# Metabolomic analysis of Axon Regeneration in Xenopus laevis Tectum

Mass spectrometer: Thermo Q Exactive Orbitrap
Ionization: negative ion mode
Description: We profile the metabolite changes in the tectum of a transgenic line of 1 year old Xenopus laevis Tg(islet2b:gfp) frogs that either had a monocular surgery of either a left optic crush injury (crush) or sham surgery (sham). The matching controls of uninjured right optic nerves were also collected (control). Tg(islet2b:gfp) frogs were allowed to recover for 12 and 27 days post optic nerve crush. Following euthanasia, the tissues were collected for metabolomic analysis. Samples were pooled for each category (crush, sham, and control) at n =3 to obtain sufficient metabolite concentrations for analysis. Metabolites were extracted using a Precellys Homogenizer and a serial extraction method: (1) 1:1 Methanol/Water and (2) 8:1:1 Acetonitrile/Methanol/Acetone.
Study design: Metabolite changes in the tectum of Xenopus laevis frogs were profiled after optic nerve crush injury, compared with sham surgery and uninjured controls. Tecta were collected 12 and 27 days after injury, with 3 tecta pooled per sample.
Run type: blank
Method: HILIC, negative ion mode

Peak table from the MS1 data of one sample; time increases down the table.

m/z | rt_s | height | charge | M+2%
75.007 | 474 | 5.0e2 | - | -
374.907 | 477 | 1.6e3 | - | -
220.871 | 477 | 1.3e3 | - | -
156.915 | 477 | 1.0e3 | - | -
364.878 | 477 | 8.1e2 | - | -
244.888 | 479 | 1.1e3 | - | -
164.947 | 480 | 5.3e3 | - | -
232.935 | 480 | 2.5e3 | - | -
381.160 | 480 | 6.6e2 | - | -
190.928 | 482 | 2.1e4 | - | -
170.870 | 482 | 1.9e4 | - | -
134.864 | 482 | 1.6e4 | - | -
172.867 | 482 | 1.1e4 | - | -
134.865 | 482 | 1.1e4 | - | -
258.916 | 482 | 8.3e3 | - | -
128.959 | 482 | 7.2e3 | - | -
154.918 | 482 | 4.8e3 | - | -
248.887 | 482 | 4.4e3 | - | -
384.936 | 482 | 3.8e3 | - | -
137.008 | 482 | 3.4e3 | - | -
194.988 | 482 | 2.2e3 | - | -
150.886 | 482 | 2.2e3 | - | -
222.906 | 482 | 1.9e3 | - | -
186.929 | 482 | 1.5e3 | - | -
168.836 | 482 | 1.4e3 | - | -
118.930 | 482 | 9.2e2 | - | -
312.876 | 482 | 8.8e2 | - | -
216.909 | 482 | 8.0e2 | - | -
212.877 | 482 | 7.9e2 | - | -
222.080 | 482 | 7.5e2 | - | -
197.963 | 482 | 7.5e2 | - | -
119.034 | 482 | 6.1e2 | - | -
186.918 | 482 | 4.9e2 | - | -
136.861 | 486 | 3.3e3 | - | -
254.917 | 486 | 1.7e3 | - | -
159.844 | 486 | 1.7e3 | - | -
138.859 | 486 | 1.4e3 | - | -
298.888 | 486 | 1.2e3 | - | -
182.022 | 486 | 1.0e3 | - | -
121.943 | 486 | 7.9e2 | - | -
